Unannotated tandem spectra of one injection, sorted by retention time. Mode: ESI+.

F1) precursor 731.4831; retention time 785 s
175.1311: 11%, 177.1220: 6%, 313.2657: 12%, 314.2040: 7%, 339.2624: 7%, 438.2899: 8%, 484.2842: 6%, 496.3210: 7%, 585.3667: 7%, 726.4067: 7%, 726.8735: 8%, 729.0353: 8%, 729.9808: 7%, 731.4818: 100%

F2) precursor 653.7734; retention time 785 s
108.0866: 9%, 115.0779: 7%, 117.0912: 10%, 175.1266: 10%, 256.1633: 7%, 273.2029: 7%, 347.2016: 8%, 389.2512: 11%, 405.2375: 7%, 447.2894: 8%, 454.2773: 7%, 505.3400: 9%, 623.4128: 10%, 653.7676: 100%

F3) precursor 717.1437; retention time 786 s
117.0909: 9%, 135.1150: 9%, 157.1256: 8%, 175.1307: 8%, 177.1121: 7%, 380.7562: 7%, 416.3153: 8%, 523.3113: 7%, 575.4985: 10%, 621.4228: 8%, 675.1951: 9%, 697.4292: 9%, 715.4720: 9%, 717.1422: 100%

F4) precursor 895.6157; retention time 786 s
108.0874: 4%, 117.0943: 5%, 157.1202: 5%, 189.0089: 4%, 233.1693: 5%, 262.2092: 4%, 331.2081: 5%, 591.3044: 4%, 800.2695: 5%, 843.5659: 6%, 892.2693: 7%, 892.9336: 6%, 893.6755: 4%, 895.6093: 100%

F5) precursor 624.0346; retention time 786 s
269.9358: 1%, 331.9521: 2%, 351.9575: 1%, 393.9689: 3%, 413.9753: 2%, 415.9721: 2%, 455.9857: 3%, 475.9937: 2%, 477.9897: 5%, 540.0047: 12%, 541.0068: 2%, 558.0135: 5%, 622.0286: 100%, 624.0327: 2%

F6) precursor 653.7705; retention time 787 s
108.0854: 6%, 117.0922: 7%, 165.0966: 5%, 166.1349: 5%, 175.1323: 6%, 248.1647: 5%, 357.2795: 7%, 391.2281: 7%, 438.2848: 6%, 447.2905: 8%, 448.2992: 6%, 507.3131: 5%, 621.4067: 6%, 653.7696: 100%

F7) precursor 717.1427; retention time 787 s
115.0736: 6%, 157.1228: 6%, 175.1319: 5%, 308.2905: 5%, 313.2015: 5%, 331.1951: 6%, 435.2444: 5%, 505.3277: 6%, 575.4979: 16%, 576.4966: 7%, 592.3647: 5%, 714.7955: 7%, 715.4554: 12%, 717.1431: 100%

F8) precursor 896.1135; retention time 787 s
117.0913: 4%, 284.1616: 3%, 491.3216: 3%, 621.4187: 3%, 720.5240: 3%, 723.4991: 3%, 796.5789: 4%, 802.1623: 3%, 814.0145: 3%, 889.1359: 3%, 892.2345: 4%, 892.6168: 5%, 893.6760: 4%, 896.1124: 100%

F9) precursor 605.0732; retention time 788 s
115.0763: 14%, 117.0936: 11%, 173.1216: 11%, 179.1162: 11%, 345.2312: 8%, 375.2309: 10%, 389.2441: 8%, 447.2883: 8%, 460.2950: 10%, 557.5095: 10%, 602.3867: 9%, 603.4157: 12%, 603.4819: 10%, 605.0709: 100%

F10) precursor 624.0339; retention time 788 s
289.9428: 1%, 331.9538: 1%, 351.9610: 1%, 393.9708: 3%, 413.9755: 2%, 415.9730: 2%, 455.9857: 2%, 475.9941: 2%, 477.9869: 4%, 540.0057: 12%, 541.0098: 1%, 558.0149: 4%, 622.0289: 100%, 624.0319: 3%

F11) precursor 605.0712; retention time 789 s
157.1222: 9%, 174.0760: 7%, 186.1224: 10%, 340.8551: 8%, 389.2509: 6%, 402.2501: 7%, 447.2836: 14%, 490.7921: 7%, 518.8348: 7%, 602.3810: 8%, 602.9026: 7%, 603.0568: 7%, 603.3834: 16%, 605.0704: 100%

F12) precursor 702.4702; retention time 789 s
108.0865: 4%, 115.0744: 6%, 149.1314: 4%, 175.1349: 4%, 195.0029: 4%, 207.0943: 4%, 389.2502: 4%, 409.7616: 6%, 490.2964: 5%, 563.3654: 8%, 681.4406: 4%, 699.4824: 4%, 700.9490: 4%, 702.4676: 100%

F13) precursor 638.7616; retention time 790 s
108.0874: 10%, 137.1058: 6%, 157.1199: 5%, 166.1252: 7%, 273.1917: 5%, 343.2254: 6%, 419.2649: 5%, 448.3018: 5%, 477.3028: 5%, 505.3228: 7%, 563.3773: 6%, 622.4315: 5%, 626.6366: 5%, 638.7609: 100%

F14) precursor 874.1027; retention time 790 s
117.0897: 3%, 137.1046: 3%, 157.1188: 3%, 175.1350: 6%, 186.1213: 3%, 195.1484: 3%, 244.1616: 3%, 389.2535: 3%, 447.3009: 2%, 448.3074: 2%, 523.5874: 2%, 575.5134: 2%, 872.5809: 3%, 874.1001: 100%

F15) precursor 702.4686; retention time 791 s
115.0765: 8%, 117.0905: 9%, 147.1066: 5%, 175.1331: 14%, 207.0979: 7%, 233.1749: 8%, 345.7039: 5%, 435.2608: 7%, 447.2840: 7%, 448.2965: 5%, 699.9745: 6%, 700.4485: 8%, 700.6917: 5%, 702.4678: 100%

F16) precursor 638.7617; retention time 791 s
115.0722: 5%, 157.1176: 5%, 175.1330: 5%, 219.2094: 4%, 233.1684: 4%, 237.2195: 8%, 313.2009: 7%, 390.2448: 6%, 447.2943: 5%, 463.2841: 6%, 505.3407: 7%, 535.3472: 5%, 627.4140: 4%, 638.7556: 100%

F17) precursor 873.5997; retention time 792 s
108.0874: 2%, 117.0902: 3%, 175.1317: 5%, 186.1229: 2%, 389.2492: 3%, 447.2934: 3%, 563.3672: 2%, 621.4215: 3%, 622.4140: 2%, 679.4630: 2%, 796.5482: 2%, 814.8753: 3%, 854.5314: 2%, 873.5987: 100%

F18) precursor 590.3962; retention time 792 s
117.0906: 7%, 157.1008: 6%, 175.1358: 11%, 233.1008: 5%, 312.1506: 7%, 390.2516: 8%, 405.2400: 6%, 447.2943: 12%, 496.8306: 7%, 505.3314: 9%, 545.8510: 6%, 563.3815: 7%, 588.2786: 5%, 590.3980: 100%

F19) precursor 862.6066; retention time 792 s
117.0912: 42%, 157.1035: 48%, 389.2509: 46%, 447.2949: 72%, 487.3212: 32%, 505.3349: 100%, 563.3746: 66%, 619.3990: 37%, 621.4142: 77%, 679.4543: 58%, 680.4708: 31%, 737.4994: 60%, 795.5428: 48%, 860.0685: 36%

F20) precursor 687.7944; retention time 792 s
137.1053: 5%, 175.1334: 6%, 313.1932: 5%, 389.2403: 4%, 391.2352: 5%, 405.2481: 4%, 433.2457: 5%, 435.2513: 5%, 439.2924: 6%, 497.8141: 5%, 563.3699: 5%, 610.4073: 5%, 685.9534: 5%, 687.7903: 100%

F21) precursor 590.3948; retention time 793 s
249.0667: 5%, 334.2420: 5%, 380.2515: 3%, 447.2885: 7%, 448.2863: 3%, 459.3388: 4%, 466.9324: 4%, 476.3024: 4%, 505.3465: 4%, 507.3350: 4%, 563.3338: 5%, 563.3715: 4%, 570.3610: 4%, 590.3956: 100%

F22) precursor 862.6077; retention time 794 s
117.0908: 74%, 157.1219: 57%, 175.1322: 62%, 186.1237: 40%, 215.1634: 36%, 233.1734: 43%, 331.2060: 39%, 389.2481: 100%, 447.2892: 80%, 505.3346: 77%, 563.3799: 70%, 621.4205: 78%, 679.4559: 81%, 737.5006: 74%

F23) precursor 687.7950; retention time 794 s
117.0924: 6%, 175.1302: 5%, 195.0021: 5%, 317.1919: 5%, 357.2720: 5%, 371.2432: 6%, 373.2325: 4%, 381.2338: 6%, 498.2982: 4%, 505.3271: 4%, 670.7343: 4%, 679.4678: 4%, 685.4399: 5%, 687.7877: 100%

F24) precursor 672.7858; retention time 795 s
117.0913: 8%, 133.0871: 8%, 175.1333: 8%, 179.1379: 8%, 233.1731: 10%, 235.1702: 8%, 309.2553: 10%, 339.2692: 20%, 357.2787: 37%, 358.2785: 10%, 375.2350: 7%, 507.3067: 8%, 670.7595: 10%, 672.7812: 100%

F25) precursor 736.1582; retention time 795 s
115.0765: 10%, 121.1122: 8%, 166.1363: 8%, 175.1335: 12%, 313.1970: 8%, 357.2775: 8%, 454.2961: 10%, 464.2891: 9%, 465.2652: 8%, 511.3278: 9%, 662.4570: 8%, 733.9564: 8%, 734.5401: 12%, 736.1555: 100%

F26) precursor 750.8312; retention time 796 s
177.1181: 12%, 186.1232: 9%, 389.2494: 10%, 429.2897: 11%, 448.2842: 8%, 451.2575: 8%, 622.4034: 12%, 629.3994: 10%, 711.7092: 8%, 748.2264: 22%, 748.5019: 10%, 749.0101: 26%, 749.1796: 14%, 750.8287: 100%

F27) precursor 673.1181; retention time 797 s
186.1226: 5%, 233.1754: 5%, 244.1646: 5%, 261.1826: 5%, 309.2552: 6%, 356.2607: 6%, 357.2769: 27%, 389.2365: 6%, 447.2903: 9%, 449.2621: 5%, 467.3093: 5%, 535.4642: 5%, 670.9318: 5%, 673.1160: 100%

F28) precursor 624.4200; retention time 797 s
291.9357: 1%, 331.9542: 2%, 351.9625: 1%, 393.9692: 5%, 413.9759: 2%, 415.9704: 2%, 455.9849: 3%, 475.9917: 3%, 477.9890: 6%, 540.0044: 15%, 541.0036: 2%, 558.0157: 4%, 622.0282: 100%, 624.4182: 5%

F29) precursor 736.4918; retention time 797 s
117.0898: 8%, 175.1315: 6%, 233.1767: 6%, 313.1980: 6%, 331.2037: 6%, 359.2197: 8%, 438.2844: 8%, 454.2926: 8%, 483.2920: 8%, 512.3243: 6%, 622.4188: 6%, 733.5099: 9%, 734.5151: 7%, 736.4883: 100%

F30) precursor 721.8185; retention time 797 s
117.0911: 11%, 133.0852: 7%, 175.1303: 12%, 313.2838: 6%, 375.2498: 7%, 446.7831: 9%, 454.9559: 6%, 549.3437: 7%, 636.3988: 6%, 678.6861: 10%, 682.2458: 6%, 693.9502: 6%, 719.4447: 6%, 721.8135: 100%

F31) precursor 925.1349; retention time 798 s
164.0956: 4%, 166.1284: 3%, 189.1127: 4%, 215.1444: 7%, 272.1170: 3%, 505.3257: 4%, 672.4203: 4%, 672.7610: 4%, 734.2210: 4%, 758.4418: 4%, 759.2587: 4%, 844.6260: 4%, 852.2579: 4%, 925.1306: 100%

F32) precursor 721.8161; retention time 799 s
115.0757: 7%, 117.0947: 10%, 133.0871: 7%, 177.1153: 9%, 233.1719: 8%, 389.2524: 7%, 410.2367: 6%, 463.2886: 6%, 668.1183: 6%, 679.4498: 6%, 698.0195: 6%, 718.1202: 9%, 719.4814: 9%, 721.8117: 100%

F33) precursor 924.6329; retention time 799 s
99.0840: 4%, 108.0853: 4%, 186.1197: 7%, 189.1073: 4%, 197.1191: 4%, 244.1663: 4%, 375.2284: 5%, 413.2213: 4%, 783.5072: 4%, 812.1131: 4%, 921.6415: 4%, 921.9907: 6%, 922.1465: 5%, 924.6301: 100%

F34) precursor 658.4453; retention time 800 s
108.0886: 7%, 117.0929: 12%, 175.1303: 7%, 215.1357: 8%, 280.2628: 10%, 308.2586: 10%, 357.2739: 7%, 380.2452: 6%, 395.2495: 8%, 413.2895: 8%, 477.2940: 7%, 505.3320: 7%, 656.9377: 8%, 658.4421: 100%

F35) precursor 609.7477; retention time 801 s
108.0859: 6%, 117.0887: 5%, 137.1082: 4%, 175.1329: 12%, 273.1817: 6%, 371.2398: 5%, 389.2403: 6%, 433.2369: 5%, 447.2839: 5%, 491.3120: 5%, 505.3338: 5%, 561.3721: 5%, 564.3770: 4%, 609.7446: 100%

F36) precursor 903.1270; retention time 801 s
117.0928: 5%, 175.1331: 7%, 215.1474: 4%, 233.1766: 3%, 262.1994: 5%, 320.2297: 3%, 389.2459: 3%, 505.3253: 6%, 563.3809: 4%, 848.2512: 4%, 848.6131: 3%, 849.2361: 4%, 897.1709: 3%, 903.1245: 100%

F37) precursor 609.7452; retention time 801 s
117.0915: 4%, 167.1279: 3%, 186.1268: 4%, 233.1746: 4%, 273.1691: 5%, 331.2079: 4%, 380.2443: 4%, 447.2872: 4%, 447.3024: 6%, 525.3452: 4%, 563.3627: 7%, 606.1338: 3%, 606.4161: 4%, 609.7433: 100%

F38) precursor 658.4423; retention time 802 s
117.0927: 6%, 175.1343: 8%, 251.2384: 5%, 280.2599: 8%, 308.2554: 8%, 326.2659: 7%, 364.2212: 5%, 409.2610: 5%, 447.2894: 11%, 505.3397: 6%, 621.4092: 5%, 656.4296: 7%, 656.6692: 6%, 658.4385: 100%

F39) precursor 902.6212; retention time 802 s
108.0915: 3%, 117.0900: 6%, 175.1310: 4%, 273.2114: 4%, 331.7235: 2%, 389.2474: 3%, 447.2990: 3%, 563.3688: 4%, 621.3824: 2%, 621.4212: 3%, 679.4600: 3%, 795.5322: 3%, 848.2285: 4%, 902.6219: 100%

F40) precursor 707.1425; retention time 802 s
157.1232: 7%, 175.1299: 9%, 176.1364: 6%, 177.1195: 6%, 363.2004: 7%, 381.2299: 6%, 447.2938: 7%, 449.2741: 6%, 505.3279: 7%, 563.4993: 5%, 661.6470: 5%, 667.4051: 8%, 689.6848: 7%, 707.1351: 100%

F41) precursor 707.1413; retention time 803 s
117.0923: 6%, 164.9201: 4%, 175.1328: 9%, 177.1140: 6%, 371.2426: 6%, 447.3030: 4%, 454.2855: 5%, 468.2967: 5%, 490.3027: 4%, 563.5090: 8%, 668.4434: 4%, 704.2070: 4%, 704.4575: 5%, 707.1382: 100%

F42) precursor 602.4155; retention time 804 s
186.1236: 39%, 379.2343: 43%, 380.2484: 36%, 389.2496: 100%, 390.2551: 59%, 409.2654: 40%, 438.2863: 43%, 438.7849: 42%, 447.2900: 37%, 467.3127: 41%, 496.3379: 34%, 505.3353: 43%, 525.3555: 60%, 563.3766: 36%

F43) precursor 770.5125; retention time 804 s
133.0833: 8%, 233.1815: 10%, 393.2133: 6%, 540.3595: 6%, 669.3842: 6%, 713.1702: 7%, 721.1060: 6%, 726.4918: 9%, 767.4880: 6%, 767.7268: 7%, 767.8267: 11%, 768.4958: 8%, 768.5457: 6%, 770.5154: 100%

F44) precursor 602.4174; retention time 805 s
117.0924: 45%, 233.1751: 43%, 313.1971: 46%, 331.2083: 58%, 380.2436: 100%, 380.7448: 46%, 389.2469: 85%, 409.2695: 95%, 409.7650: 71%, 438.2854: 64%, 439.2897: 43%, 447.2887: 95%, 467.3048: 100%, 467.8079: 43%

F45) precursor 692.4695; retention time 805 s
234.1807: 7%, 374.2213: 6%, 389.2580: 6%, 453.2827: 7%, 583.8941: 6%, 623.3959: 8%, 679.4423: 7%, 689.4487: 6%, 689.6812: 7%, 689.7203: 7%, 689.8389: 6%, 689.9474: 13%, 690.0995: 6%, 692.4633: 100%

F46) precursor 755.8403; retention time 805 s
115.0754: 7%, 175.1334: 6%, 184.0695: 11%, 348.7151: 5%, 367.3426: 5%, 447.2966: 5%, 523.3076: 5%, 562.3643: 6%, 619.4138: 6%, 665.4152: 6%, 707.4578: 6%, 740.7501: 5%, 752.9493: 5%, 755.8369: 100%

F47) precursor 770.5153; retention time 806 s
138.0559: 6%, 175.1293: 9%, 318.1319: 8%, 333.8296: 7%, 357.2814: 13%, 491.2860: 8%, 511.3370: 6%, 621.4275: 11%, 691.4362: 6%, 711.4388: 9%, 729.4672: 8%, 731.2960: 6%, 767.9371: 6%, 770.5126: 100%

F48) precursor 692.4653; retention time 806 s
166.1261: 5%, 175.1277: 5%, 186.1251: 7%, 273.1895: 6%, 335.2529: 5%, 433.2906: 7%, 447.3010: 5%, 476.2971: 6%, 688.7770: 5%, 689.7020: 7%, 689.9501: 7%, 690.4558: 7%, 690.9224: 5%, 692.4661: 100%

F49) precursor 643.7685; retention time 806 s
117.0917: 4%, 233.1738: 4%, 331.2166: 4%, 373.2375: 6%, 401.2454: 5%, 419.2527: 6%, 431.2773: 5%, 505.3544: 5%, 506.3379: 4%, 542.3414: 5%, 561.3574: 5%, 563.3687: 5%, 619.4020: 4%, 643.7662: 100%

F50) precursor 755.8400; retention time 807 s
108.0886: 6%, 117.0922: 7%, 137.1114: 5%, 175.1343: 7%, 184.0709: 16%, 269.8271: 5%, 395.2273: 4%, 544.5870: 4%, 639.3848: 6%, 690.4736: 4%, 750.3357: 4%, 753.4758: 7%, 753.5492: 5%, 755.8357: 100%

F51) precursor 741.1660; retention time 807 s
108.0874: 12%, 117.0935: 14%, 177.1160: 11%, 205.1390: 8%, 233.1716: 7%, 333.1852: 10%, 409.2662: 11%, 419.2346: 8%, 595.3676: 10%, 671.3939: 10%, 728.1455: 8%, 732.4050: 8%, 737.4828: 13%, 741.1655: 100%

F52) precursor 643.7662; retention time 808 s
175.1330: 3%, 233.1700: 3%, 351.7271: 4%, 371.2422: 4%, 438.2838: 4%, 447.2852: 5%, 491.3233: 4%, 497.3392: 4%, 506.3400: 3%, 563.3624: 4%, 564.3956: 3%, 584.4474: 3%, 641.3994: 4%, 643.7656: 100%

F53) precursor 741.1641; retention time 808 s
99.0820: 7%, 175.1322: 13%, 215.1440: 6%, 273.1720: 6%, 331.2095: 13%, 363.2201: 5%, 389.2508: 9%, 426.7331: 7%, 438.2875: 7%, 461.2941: 7%, 597.3544: 5%, 737.4915: 6%, 737.9669: 5%, 741.1609: 100%

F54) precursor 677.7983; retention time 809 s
117.0911: 9%, 121.1000: 8%, 157.1237: 10%, 175.1283: 12%, 186.1237: 10%, 313.2013: 8%, 357.2759: 11%, 358.2802: 18%, 361.2309: 7%, 373.2403: 8%, 405.2474: 7%, 521.3282: 7%, 661.4438: 7%, 677.7908: 100%

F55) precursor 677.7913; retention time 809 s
108.0875: 18%, 115.0735: 8%, 117.0925: 12%, 166.1247: 8%, 175.1286: 11%, 233.1722: 7%, 339.2657: 6%, 357.2766: 12%, 389.2475: 8%, 489.8289: 6%, 505.3306: 13%, 563.3738: 9%, 675.6654: 6%, 677.7869: 100%

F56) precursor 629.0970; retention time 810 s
108.0863: 9%, 117.0917: 8%, 137.1045: 7%, 157.1221: 10%, 166.1212: 12%, 175.1362: 8%, 186.1280: 9%, 215.1467: 8%, 215.1596: 10%, 389.2500: 13%, 438.7973: 8%, 491.3066: 9%, 554.3557: 8%, 629.0892: 100%

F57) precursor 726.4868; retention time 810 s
108.0866: 7%, 117.0892: 13%, 133.0868: 7%, 144.0808: 10%, 158.0891: 9%, 175.1319: 7%, 239.1374: 7%, 372.7060: 7%, 384.8797: 7%, 389.2636: 7%, 447.2819: 11%, 615.7292: 7%, 677.4462: 7%, 726.4839: 100%

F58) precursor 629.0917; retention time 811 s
99.0834: 5%, 108.0864: 8%, 157.1267: 9%, 166.1271: 5%, 371.2416: 6%, 409.2637: 8%, 433.2833: 5%, 447.2953: 12%, 505.3360: 8%, 563.3747: 8%, 564.3896: 7%, 583.3941: 6%, 607.3895: 5%, 629.0904: 100%

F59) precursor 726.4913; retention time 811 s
108.0859: 7%, 115.0778: 10%, 117.0913: 9%, 157.1249: 5%, 239.1458: 5%, 389.2440: 5%, 429.2794: 6%, 505.3295: 10%, 621.4080: 5%, 679.4676: 7%, 682.1902: 7%, 708.1249: 5%, 724.2570: 6%, 726.4819: 100%

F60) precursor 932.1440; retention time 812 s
115.0723: 4%, 117.0945: 5%, 137.1058: 5%, 157.1210: 6%, 244.1696: 3%, 291.2293: 3%, 446.2849: 3%, 447.2956: 6%, 679.4654: 5%, 769.5484: 3%, 805.5531: 4%, 856.5862: 3%, 930.0745: 3%, 932.1425: 100%

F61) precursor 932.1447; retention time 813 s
108.0853: 3%, 157.1048: 5%, 175.1330: 4%, 206.1360: 3%, 331.2203: 3%, 389.2591: 5%, 447.2922: 7%, 505.3330: 3%, 621.4023: 3%, 809.4893: 3%, 812.0450: 2%, 852.9031: 3%, 896.8013: 3%, 932.1419: 100%

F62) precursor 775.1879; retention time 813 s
117.0897: 12%, 157.1239: 10%, 177.1145: 8%, 353.2227: 8%, 407.2144: 9%, 548.3508: 9%, 549.3578: 9%, 677.4550: 11%, 680.4539: 9%, 697.4578: 8%, 734.4639: 9%, 771.5123: 9%, 773.6153: 8%, 775.1797: 100%

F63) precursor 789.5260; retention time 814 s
184.0798: 9%, 186.1232: 9%, 244.1678: 14%, 395.2484: 8%, 486.2614: 16%, 505.2889: 9%, 602.1600: 8%, 645.7615: 10%, 651.4432: 9%, 786.5189: 19%, 786.5735: 9%, 787.0385: 10%, 787.5275: 9%, 789.5269: 100%

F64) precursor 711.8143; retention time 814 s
108.0839: 10%, 117.0921: 14%, 273.1851: 7%, 333.1736: 7%, 380.2474: 9%, 402.2626: 10%, 433.2498: 8%, 475.3213: 7%, 482.3021: 9%, 496.3444: 8%, 562.8599: 9%, 657.4534: 8%, 679.4460: 7%, 711.8091: 100%

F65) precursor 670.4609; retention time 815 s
323.2543: 100%, 324.2571: 20%, 371.2527: 78%, 372.2558: 18%, 395.2467: 21%, 424.7725: 20%, 439.7774: 18%, 473.3095: 19%, 473.8126: 17%, 482.3119: 19%, 505.3430: 17%, 622.0201: 22%, 668.1141: 27%, 668.4459: 26%

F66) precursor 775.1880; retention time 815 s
108.0848: 8%, 133.0856: 7%, 157.1185: 11%, 367.8997: 6%, 381.2318: 6%, 389.2472: 6%, 407.2231: 10%, 551.6271: 7%, 667.4420: 6%, 736.9902: 6%, 737.4910: 8%, 772.5267: 10%, 773.5120: 8%, 775.1827: 100%

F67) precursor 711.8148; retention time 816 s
97.0677: 4%, 108.0854: 7%, 115.0744: 4%, 137.1045: 5%, 233.1769: 4%, 359.2164: 3%, 371.2416: 3%, 447.2936: 6%, 496.8337: 4%, 562.8744: 4%, 645.6303: 4%, 662.7793: 4%, 671.1777: 6%, 711.8109: 100%

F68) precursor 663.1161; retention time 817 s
108.0854: 4%, 109.1006: 5%, 138.0571: 6%, 175.1354: 6%, 186.1244: 4%, 267.2036: 4%, 331.2167: 4%, 405.3428: 5%, 431.2795: 4%, 433.2743: 5%, 438.2807: 4%, 460.7946: 6%, 563.3674: 4%, 663.1135: 100%

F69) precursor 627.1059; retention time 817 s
142.9350: 23%, 331.2241: 38%, 380.2391: 24%, 409.2636: 34%, 447.2881: 61%, 467.3130: 29%, 496.3270: 31%, 525.3544: 21%, 621.4114: 28%, 624.0327: 100%, 624.1688: 32%, 624.4152: 69%, 625.0303: 34%, 625.0869: 25%

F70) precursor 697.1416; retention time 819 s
175.1318: 10%, 186.1210: 7%, 233.1737: 10%, 255.1597: 6%, 321.2383: 7%, 347.2021: 8%, 389.2642: 5%, 405.2465: 11%, 447.2791: 8%, 561.3583: 8%, 563.3746: 8%, 621.4199: 6%, 637.4207: 5%, 697.1365: 100%

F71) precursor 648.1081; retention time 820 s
117.0934: 8%, 175.1320: 10%, 215.1432: 6%, 215.1674: 7%, 389.2550: 8%, 409.2717: 7%, 505.3305: 8%, 545.3572: 7%, 563.3729: 9%, 629.0801: 8%, 645.4358: 12%, 645.9144: 7%, 646.1890: 7%, 648.1023: 100%

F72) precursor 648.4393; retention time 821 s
108.0860: 5%, 175.1322: 8%, 233.1771: 7%, 331.2086: 7%, 380.2477: 6%, 389.2479: 5%, 438.2785: 7%, 447.2878: 6%, 467.3054: 4%, 554.3564: 6%, 621.4182: 4%, 628.7581: 4%, 629.0860: 5%, 648.4374: 100%

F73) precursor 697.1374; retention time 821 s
108.0888: 4%, 115.0777: 3%, 175.1305: 4%, 233.1720: 5%, 302.2098: 4%, 331.2086: 3%, 477.3134: 3%, 488.3172: 4%, 495.8222: 3%, 505.3324: 4%, 621.4240: 5%, 693.7056: 4%, 695.5107: 5%, 697.1352: 100%

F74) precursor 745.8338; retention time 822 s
117.0915: 7%, 409.7575: 6%, 468.2912: 6%, 604.5276: 6%, 607.3884: 7%, 608.4125: 5%, 637.4337: 6%, 679.4506: 5%, 692.4501: 6%, 739.2125: 5%, 743.5376: 5%, 743.8253: 5%, 744.2387: 8%, 745.8334: 100%

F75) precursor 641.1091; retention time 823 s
117.0921: 43%, 233.1751: 59%, 331.2112: 42%, 389.2495: 73%, 409.2674: 49%, 438.2862: 49%, 438.7886: 100%, 447.2891: 68%, 467.3014: 67%, 496.3243: 69%, 505.3334: 46%, 612.9186: 39%, 638.7544: 40%, 639.0850: 41%

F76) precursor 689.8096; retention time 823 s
175.1321: 63%, 361.2209: 62%, 389.2511: 56%, 395.2393: 72%, 395.7769: 59%, 424.2702: 96%, 424.7702: 84%, 482.3041: 61%, 482.8185: 75%, 511.3304: 63%, 518.8449: 71%, 687.4556: 57%, 687.7919: 100%, 688.1284: 93%

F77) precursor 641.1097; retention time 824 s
175.1318: 34%, 380.2430: 45%, 389.2498: 63%, 409.2676: 50%, 409.7655: 33%, 438.2875: 38%, 438.7911: 54%, 447.2906: 100%, 467.3046: 40%, 468.3105: 37%, 496.3322: 47%, 525.3490: 48%, 638.1696: 40%, 638.4214: 33%

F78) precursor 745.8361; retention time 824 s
117.0930: 4%, 137.1361: 4%, 151.0820: 4%, 157.1231: 5%, 175.1310: 4%, 333.1863: 6%, 409.2929: 6%, 497.8052: 5%, 554.3373: 4%, 563.3724: 4%, 737.5153: 6%, 740.5009: 6%, 743.1623: 4%, 745.8337: 100%

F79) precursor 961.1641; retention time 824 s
117.0902: 5%, 158.1517: 3%, 186.1275: 3%, 273.6952: 5%, 505.3196: 3%, 506.3269: 4%, 621.3986: 3%, 679.4538: 6%, 797.4003: 3%, 825.8846: 3%, 906.9381: 3%, 912.2935: 4%, 958.8811: 4%, 961.1689: 100%

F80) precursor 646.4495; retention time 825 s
389.2481: 47%, 409.2703: 56%, 438.2750: 73%, 438.7856: 40%, 445.2654: 44%, 467.3019: 45%, 487.3259: 57%, 496.8319: 43%, 503.3203: 58%, 505.3228: 46%, 563.3785: 44%, 621.4195: 45%, 643.7726: 100%, 644.1086: 46%

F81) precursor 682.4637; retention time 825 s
108.0928: 10%, 175.1366: 8%, 361.2216: 6%, 389.2497: 11%, 447.3019: 6%, 509.5050: 7%, 563.3882: 7%, 621.4169: 6%, 628.7623: 6%, 629.0837: 13%, 662.7792: 6%, 663.1062: 8%, 665.4376: 6%, 682.4583: 100%

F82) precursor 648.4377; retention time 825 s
117.0910: 2%, 186.1212: 2%, 285.2459: 2%, 409.2634: 2%, 438.2881: 3%, 447.2919: 3%, 458.3048: 2%, 467.3059: 2%, 467.7983: 2%, 505.3347: 3%, 554.3707: 2%, 603.4111: 2%, 621.4142: 2%, 648.4390: 100%

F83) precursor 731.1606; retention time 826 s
157.1047: 5%, 175.1312: 8%, 388.2581: 6%, 391.2609: 5%, 409.2779: 6%, 417.7484: 5%, 446.2784: 6%, 447.2953: 5%, 563.3832: 5%, 564.3811: 5%, 592.3835: 5%, 695.8492: 5%, 729.4813: 5%, 731.1599: 100%

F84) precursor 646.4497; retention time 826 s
117.0890: 46%, 313.1999: 68%, 342.2220: 47%, 371.2380: 53%, 380.2453: 43%, 389.2500: 65%, 409.2696: 45%, 438.2830: 100%, 447.2928: 57%, 563.3835: 43%, 643.4443: 46%, 643.7685: 89%, 643.8019: 43%, 644.0994: 60%

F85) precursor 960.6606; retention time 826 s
117.0920: 5%, 447.2924: 4%, 448.2861: 4%, 505.3322: 4%, 621.4130: 5%, 679.4540: 4%, 680.4531: 5%, 737.5082: 4%, 738.4841: 4%, 781.0076: 4%, 794.5168: 4%, 795.5775: 4%, 853.5778: 4%, 960.6564: 100%

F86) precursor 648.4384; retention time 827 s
175.1322: 3%, 186.1258: 2%, 331.2103: 3%, 351.2198: 2%, 380.2484: 2%, 389.2504: 3%, 438.2848: 2%, 447.2889: 2%, 467.3037: 3%, 505.3310: 2%, 563.3664: 2%, 621.4131: 2%, 629.1049: 2%, 648.4369: 100%

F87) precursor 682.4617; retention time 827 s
117.0953: 6%, 157.1208: 4%, 175.1342: 4%, 313.1957: 4%, 375.2410: 4%, 438.2802: 4%, 460.2935: 4%, 489.8133: 4%, 505.3405: 4%, 563.3823: 3%, 621.4134: 4%, 665.4371: 4%, 678.4305: 4%, 682.4618: 100%

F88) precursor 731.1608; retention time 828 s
157.1249: 3%, 179.1146: 4%, 389.2525: 7%, 447.2930: 4%, 504.3260: 4%, 533.3366: 3%, 533.8743: 4%, 562.8456: 3%, 621.4110: 3%, 677.4584: 6%, 678.4653: 3%, 689.7154: 3%, 729.5009: 5%, 731.1614: 100%

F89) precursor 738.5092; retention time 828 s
389.2453: 32%, 410.2527: 29%, 468.2891: 35%, 497.3195: 29%, 525.3530: 33%, 526.8483: 47%, 681.4248: 31%, 682.1225: 100%, 682.4579: 36%, 682.7977: 29%, 683.1226: 29%, 683.4596: 28%, 692.4883: 30%, 736.1439: 28%

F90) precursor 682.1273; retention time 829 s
117.0907: 2%, 157.1020: 3%, 175.1370: 3%, 277.2064: 4%, 313.1978: 2%, 335.8655: 3%, 373.2451: 3%, 433.2794: 3%, 447.2944: 4%, 467.3094: 3%, 491.3157: 4%, 506.3281: 3%, 607.3915: 3%, 682.1261: 100%

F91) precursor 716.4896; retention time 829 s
117.0930: 9%, 161.1365: 8%, 175.1376: 8%, 233.1771: 9%, 361.2112: 11%, 487.3241: 8%, 511.8537: 9%, 663.1433: 9%, 674.4531: 10%, 674.9473: 12%, 679.4659: 15%, 696.8124: 11%, 698.4456: 9%, 716.4841: 100%

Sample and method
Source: Homo sapiens
Instrument: maXis
Preparation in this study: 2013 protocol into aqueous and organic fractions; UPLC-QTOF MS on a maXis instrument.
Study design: Human gastrointestinal mucosal biopsies and stool were profiled by untargeted LC-MS metabolomics. Aqueous and organic extraction fractions were measured separately.
Method: aqueous extract, maXis
Material: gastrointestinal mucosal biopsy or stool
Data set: Human dataset
MassIVE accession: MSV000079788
